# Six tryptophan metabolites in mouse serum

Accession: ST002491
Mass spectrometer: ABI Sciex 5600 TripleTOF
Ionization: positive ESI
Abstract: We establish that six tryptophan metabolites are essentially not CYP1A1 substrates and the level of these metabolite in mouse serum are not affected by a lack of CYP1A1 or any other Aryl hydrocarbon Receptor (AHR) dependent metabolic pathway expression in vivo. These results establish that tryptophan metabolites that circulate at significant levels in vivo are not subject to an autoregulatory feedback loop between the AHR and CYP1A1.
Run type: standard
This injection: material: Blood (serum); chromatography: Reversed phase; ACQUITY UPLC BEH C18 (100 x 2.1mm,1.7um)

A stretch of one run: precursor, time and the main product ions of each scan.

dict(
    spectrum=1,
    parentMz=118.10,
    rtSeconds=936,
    peak_list={104.9395: 60, 89.9445: 70, 76.9328: 219, 72.9365: 179, 71.9288: 38, 61.9260: 29, 59.9303: 145, 59.0731: 333, 58.0645: 999, 57.9338: 101, 57.8915: 67}
)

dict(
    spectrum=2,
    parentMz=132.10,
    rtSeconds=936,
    peak_list={103.9561: 411, 102.9535: 43, 90.8987: 181, 62.9287: 999, 61.9263: 33}
)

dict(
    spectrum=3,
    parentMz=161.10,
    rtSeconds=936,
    peak_list={146.0837: 999, 145.0721: 190, 133.0638: 908}
)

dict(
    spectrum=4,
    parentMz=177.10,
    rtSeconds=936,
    peak_list={149.0245: 493, 135.9261: 999, 115.0552: 131, 98.9619: 91, 94.9008: 833, 91.0562: 247, 65.0374: 197}
)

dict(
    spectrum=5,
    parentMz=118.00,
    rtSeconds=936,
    peak_list={89.9394: 22, 76.9340: 274, 72.9377: 212, 71.9308: 39, 61.9298: 122, 59.9306: 225, 59.0747: 344, 58.9434: 36, 58.0654: 999, 57.9351: 106, 55.9341: 58}
)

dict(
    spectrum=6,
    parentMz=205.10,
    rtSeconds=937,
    peak_list={149.0260: 306, 123.0799: 999, 121.0201: 50, 55.9375: 34}
)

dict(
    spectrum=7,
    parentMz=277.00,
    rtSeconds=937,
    peak_list={235.1726: 999, 217.8589: 148, 119.0560: 547, 62.9923: 239}
)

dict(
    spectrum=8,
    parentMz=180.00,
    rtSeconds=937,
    peak_list={96.9369: 999}
)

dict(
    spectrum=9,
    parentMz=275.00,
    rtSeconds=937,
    peak_list={233.1784: 134, 232.1396: 999, 217.1259: 773, 215.8602: 257, 171.8757: 115, 145.1001: 105, 133.9356: 405, 125.8715: 392, 91.0564: 83, 73.0250: 149}
)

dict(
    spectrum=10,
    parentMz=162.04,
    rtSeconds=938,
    peak_list={146.0954: 241, 144.0729: 90, 134.0717: 87, 130.0610: 57, 116.0717: 601, 98.9651: 50, 91.0561: 71, 73.0275: 999, 72.0462: 42, 70.0667: 136, 57.9333: 199}
)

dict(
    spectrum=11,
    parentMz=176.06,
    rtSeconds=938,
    peak_list={93.8982: 999}
)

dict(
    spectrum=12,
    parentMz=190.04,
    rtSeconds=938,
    peak_list={131.9011: 999}
)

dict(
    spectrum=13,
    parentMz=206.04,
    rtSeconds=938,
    peak_list={120.9639: 313, 103.0471: 867, 77.0410: 999}
)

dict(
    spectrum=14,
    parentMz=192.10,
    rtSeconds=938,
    peak_list={150.9064: 999, 132.8975: 104, 59.9313: 70}
)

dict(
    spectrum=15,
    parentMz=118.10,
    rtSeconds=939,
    peak_list={76.9320: 202, 72.9354: 191, 71.9277: 85, 61.9280: 220, 59.9312: 315, 59.0734: 348, 58.0652: 999, 55.9337: 103}
)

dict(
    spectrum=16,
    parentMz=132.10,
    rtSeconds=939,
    peak_list={103.9559: 469, 102.9569: 138, 90.9070: 356, 62.9282: 999, 61.9279: 181}
)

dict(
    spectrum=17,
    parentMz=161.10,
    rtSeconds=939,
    peak_list={161.0981: 999, 146.0823: 471, 133.0660: 641, 127.0561: 376, 105.0665: 114, 91.0541: 212, 59.9313: 43, 57.9308: 169}
)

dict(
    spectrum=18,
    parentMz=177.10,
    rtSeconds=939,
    peak_list={149.0315: 76, 149.0236: 477, 135.9264: 999, 131.0845: 36, 121.0252: 138, 100.9529: 31, 98.9609: 124, 94.8970: 420, 77.0385: 55, 65.0391: 88, 59.9248: 24}
)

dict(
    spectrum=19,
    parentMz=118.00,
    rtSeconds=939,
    peak_list={89.9436: 37, 76.9315: 223, 74.0585: 66, 72.9365: 166, 71.9279: 49, 61.9265: 61, 59.9362: 30, 59.9296: 191, 59.0726: 379, 58.0652: 999}
)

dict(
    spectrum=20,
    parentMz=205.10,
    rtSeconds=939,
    peak_list={123.0792: 999, 120.0427: 80, 108.0572: 38, 67.0556: 60, 55.0535: 54}
)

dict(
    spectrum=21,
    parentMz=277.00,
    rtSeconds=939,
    peak_list={235.1697: 999, 199.0266: 345, 175.1142: 108, 119.0503: 178}
)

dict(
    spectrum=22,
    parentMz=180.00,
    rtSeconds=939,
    peak_list={138.9641: 254, 134.0538: 999}
)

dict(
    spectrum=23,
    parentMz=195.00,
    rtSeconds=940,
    peak_list={177.0908: 38, 177.0566: 25, 167.0679: 661, 163.0710: 273, 149.0585: 443, 139.0457: 90, 137.0943: 22, 135.1157: 44, 121.0297: 598, 105.0347: 78, 95.0473: 999, 93.0342: 140, 89.0622: 36, 77.0374: 843, 65.0432: 61, 51.0214: 68}
)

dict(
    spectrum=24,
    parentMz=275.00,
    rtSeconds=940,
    peak_list={233.1490: 999, 232.1489: 748, 232.1339: 748, 217.1172: 989, 176.1394: 217, 147.0378: 198, 140.0670: 194, 125.8728: 734}
)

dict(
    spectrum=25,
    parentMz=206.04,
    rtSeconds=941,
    peak_list={160.0992: 999, 123.0830: 438}
)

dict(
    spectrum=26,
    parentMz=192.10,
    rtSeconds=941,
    peak_list={192.1032: 999, 132.9049: 415, 105.9503: 557}
)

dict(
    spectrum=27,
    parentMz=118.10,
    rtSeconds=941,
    peak_list={76.9343: 195, 72.9392: 64, 61.9272: 123, 59.9295: 188, 59.0733: 286, 58.0647: 999, 55.9352: 89}
)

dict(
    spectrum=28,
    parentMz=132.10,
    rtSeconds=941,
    peak_list={103.9547: 302, 102.9612: 42, 102.9547: 42, 90.9372: 190, 90.8988: 80, 72.9416: 59, 63.9270: 44, 62.9287: 999, 61.9273: 83}
)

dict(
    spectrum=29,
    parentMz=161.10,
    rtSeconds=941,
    peak_list={161.1014: 999, 146.0818: 442, 133.0674: 528, 133.0589: 106, 118.0752: 298, 114.9585: 392, 57.9370: 279}
)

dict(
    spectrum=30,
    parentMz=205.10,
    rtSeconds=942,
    peak_list={187.1090: 269, 149.1310: 320, 149.0275: 999, 133.1011: 76, 131.0845: 225, 123.0786: 955, 67.0516: 54}
)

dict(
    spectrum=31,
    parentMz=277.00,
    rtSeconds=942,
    peak_list={119.0435: 999, 73.0320: 522}
)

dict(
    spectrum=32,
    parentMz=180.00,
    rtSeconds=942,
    peak_list={79.0533: 999}
)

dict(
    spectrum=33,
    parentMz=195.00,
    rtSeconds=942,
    peak_list={177.0868: 26, 167.0709: 999, 163.0733: 209, 149.0572: 331, 136.0461: 90, 121.0621: 32, 121.0410: 159, 121.0269: 548, 95.0484: 716, 93.0353: 185, 91.0528: 73, 77.0383: 523, 67.0539: 47, 65.0376: 147, 51.0212: 192}
)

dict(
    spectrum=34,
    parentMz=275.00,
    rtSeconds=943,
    peak_list={233.8620: 498, 232.1459: 661, 215.8631: 797, 173.0889: 999, 125.8657: 122, 113.0302: 346, 91.0575: 104, 79.0575: 386}
)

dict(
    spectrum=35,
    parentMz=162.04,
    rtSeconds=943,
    peak_list={146.1010: 110, 146.0862: 82, 117.0590: 74, 116.0688: 692, 74.9384: 39, 73.0292: 999, 72.0422: 58, 70.0712: 38, 70.0651: 57, 58.9425: 26}
)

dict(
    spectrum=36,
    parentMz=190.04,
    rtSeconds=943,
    peak_list={117.9595: 999}
)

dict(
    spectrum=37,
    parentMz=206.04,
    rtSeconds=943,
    peak_list={160.0877: 999, 73.0274: 169}
)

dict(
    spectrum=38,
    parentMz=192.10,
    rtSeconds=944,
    peak_list={77.0387: 999}
)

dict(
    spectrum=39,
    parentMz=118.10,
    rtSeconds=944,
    peak_list={89.9382: 56, 76.9339: 203, 72.9373: 300, 71.9311: 147, 61.9273: 156, 59.9296: 114, 59.0731: 185, 58.0640: 999, 56.0521: 39, 55.9344: 54}
)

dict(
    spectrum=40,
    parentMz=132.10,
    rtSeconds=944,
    peak_list={103.9567: 560, 90.9424: 186, 90.9024: 244, 72.9294: 83, 62.9288: 999}
)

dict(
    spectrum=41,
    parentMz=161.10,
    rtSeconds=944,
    peak_list={161.1007: 999, 146.0793: 498, 143.0879: 179, 118.0408: 326, 77.0350: 263}
)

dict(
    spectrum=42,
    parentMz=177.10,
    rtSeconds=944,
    peak_list={177.0963: 172, 149.0218: 815, 135.9271: 929, 133.0751: 149, 94.9008: 999, 91.0530: 843, 89.9391: 41, 65.0409: 243}
)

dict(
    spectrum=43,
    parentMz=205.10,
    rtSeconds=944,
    peak_list={205.1033: 335, 149.0197: 999, 123.0830: 389, 123.0759: 992, 91.0570: 223, 77.0406: 103}
)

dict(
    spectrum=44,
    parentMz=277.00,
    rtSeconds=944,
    peak_list={249.1842: 723, 119.0505: 999}
)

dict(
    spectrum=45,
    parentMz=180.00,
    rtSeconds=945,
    peak_list={134.0972: 445, 108.0787: 999, 98.9653: 765}
)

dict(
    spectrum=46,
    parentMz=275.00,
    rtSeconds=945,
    peak_list={212.1698: 999, 199.8819: 727, 150.1074: 630, 133.9286: 595, 125.8738: 192, 70.0671: 143}
)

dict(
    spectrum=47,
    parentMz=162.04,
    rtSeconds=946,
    peak_list={146.0940: 356, 144.0603: 135, 116.0747: 91, 116.0686: 246, 116.0585: 60, 99.9620: 140, 84.9481: 52, 73.0271: 999, 72.0443: 36, 70.0646: 23, 58.9409: 129, 57.9360: 107}
)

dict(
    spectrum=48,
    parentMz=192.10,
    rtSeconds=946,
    peak_list={64.9310: 999, 59.9309: 480}
)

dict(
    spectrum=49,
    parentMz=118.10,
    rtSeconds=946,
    peak_list={89.9357: 58, 76.9378: 61, 76.9317: 186, 72.9447: 39, 72.9387: 99, 71.9280: 59, 61.9293: 75, 61.9261: 49, 59.9304: 254, 59.0719: 290, 58.0648: 999, 57.9323: 70, 55.9331: 63}
)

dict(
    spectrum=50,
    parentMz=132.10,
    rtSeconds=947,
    peak_list={103.9509: 346, 90.9048: 105, 72.9333: 78, 62.9286: 999, 61.9269: 239}
)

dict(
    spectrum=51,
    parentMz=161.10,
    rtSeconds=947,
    peak_list={161.1007: 999, 146.0831: 609, 143.0895: 301, 133.0626: 254, 83.9318: 173}
)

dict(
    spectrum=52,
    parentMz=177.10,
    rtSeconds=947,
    peak_list={149.0256: 595, 135.9266: 999, 129.0650: 73, 100.9567: 418, 94.9012: 710, 93.0319: 139, 91.0569: 183, 65.0384: 155, 59.9312: 173, 57.9348: 85}
)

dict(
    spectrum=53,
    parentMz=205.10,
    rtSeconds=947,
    peak_list={149.0284: 404, 123.0827: 999, 57.9328: 63}
)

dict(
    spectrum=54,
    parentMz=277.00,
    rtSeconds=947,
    peak_list={217.8628: 759, 199.0326: 725, 135.9325: 999, 91.0576: 491}
)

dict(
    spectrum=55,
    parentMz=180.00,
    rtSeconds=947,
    peak_list={165.0930: 999, 92.0490: 746, 73.0258: 886, 52.9465: 566}
)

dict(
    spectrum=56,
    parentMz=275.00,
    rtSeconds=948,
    peak_list={233.8673: 378, 229.1563: 561, 215.8649: 999, 119.0897: 135, 70.0617: 414}
)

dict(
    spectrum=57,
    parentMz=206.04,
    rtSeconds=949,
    peak_list={206.0890: 999}
)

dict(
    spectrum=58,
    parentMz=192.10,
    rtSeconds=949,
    peak_list={132.9000: 999}
)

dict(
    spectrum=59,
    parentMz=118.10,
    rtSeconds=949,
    peak_list={89.9380: 37, 87.9362: 49, 76.9331: 144, 72.9363: 144, 61.9262: 61, 59.9308: 168, 59.0720: 349, 58.0650: 999, 57.9317: 39, 55.9350: 77}
)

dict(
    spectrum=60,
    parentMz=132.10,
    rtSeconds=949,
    peak_list={103.9742: 47, 103.9635: 145, 103.9522: 180, 90.9370: 154, 90.9040: 143, 63.9234: 55, 62.9293: 999, 61.9286: 127}
)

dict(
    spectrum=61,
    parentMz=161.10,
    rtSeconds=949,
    peak_list={146.0818: 523, 133.0681: 999, 114.9586: 435, 73.9281: 47}
)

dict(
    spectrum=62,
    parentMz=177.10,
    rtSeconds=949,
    peak_list={177.1028: 94, 159.0792: 89, 149.1025: 129, 149.0227: 692, 135.9261: 999, 105.0731: 108, 94.8975: 661, 93.0388: 34, 91.0537: 185, 65.0364: 43, 59.0473: 27, 57.9333: 27}
)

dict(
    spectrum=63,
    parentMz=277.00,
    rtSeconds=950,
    peak_list={199.0336: 999, 119.0504: 309}
)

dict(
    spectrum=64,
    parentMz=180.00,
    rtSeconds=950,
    peak_list={108.0790: 999}
)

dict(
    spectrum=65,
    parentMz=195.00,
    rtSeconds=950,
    peak_list={177.0849: 171, 167.0708: 999, 151.0904: 106, 149.0652: 367, 149.0534: 157, 139.0741: 101, 139.0416: 76, 133.0881: 74, 123.0847: 143, 121.0283: 990, 108.0566: 45, 97.0688: 85, 95.0487: 854, 93.0313: 186, 89.0585: 81, 77.0371: 605, 67.0517: 53, 65.0390: 69}
)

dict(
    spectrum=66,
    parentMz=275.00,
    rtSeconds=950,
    peak_list={219.1774: 999, 215.8735: 330, 215.8610: 330, 135.1174: 523, 92.9041: 217, 69.0369: 187}
)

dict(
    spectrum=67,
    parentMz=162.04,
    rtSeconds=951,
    peak_list={147.0826: 32, 146.0986: 63, 146.0934: 142, 116.0720: 439, 98.9606: 104, 88.0748: 147, 73.0279: 999, 72.0472: 88, 70.0657: 398, 57.9319: 119}
)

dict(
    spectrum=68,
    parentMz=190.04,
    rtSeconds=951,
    peak_list={133.0134: 999}
)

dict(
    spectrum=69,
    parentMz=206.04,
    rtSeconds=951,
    peak_list={114.0902: 999, 73.0318: 799, 72.9351: 200}
)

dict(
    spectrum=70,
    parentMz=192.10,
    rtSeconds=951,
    peak_list={192.1015: 999, 119.0491: 393, 77.0325: 316}
)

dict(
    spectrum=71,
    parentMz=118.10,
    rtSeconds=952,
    peak_list={89.9369: 62, 76.9317: 274, 72.9362: 114, 71.9276: 93, 61.9260: 105, 59.9299: 182, 59.0724: 208, 58.0903: 33, 58.0647: 999, 57.9393: 67, 57.9328: 44, 57.8882: 33, 55.9340: 38}
)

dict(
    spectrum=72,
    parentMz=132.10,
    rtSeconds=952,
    peak_list={103.9562: 302, 102.9538: 66, 90.9025: 177, 72.9327: 56, 62.9273: 999, 61.9249: 51, 55.9350: 49}
)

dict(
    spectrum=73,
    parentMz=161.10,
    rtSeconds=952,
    peak_list={146.0790: 616, 133.0635: 999, 118.0424: 369, 103.0480: 345, 73.9294: 146, 72.9363: 145}
)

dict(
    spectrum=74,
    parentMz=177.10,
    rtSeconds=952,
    peak_list={149.0933: 136, 149.0227: 862, 135.9259: 999, 135.9213: 602, 121.0313: 246, 100.9560: 56, 100.9382: 224, 94.9007: 555, 91.0515: 381, 65.0340: 135, 57.9350: 212}
)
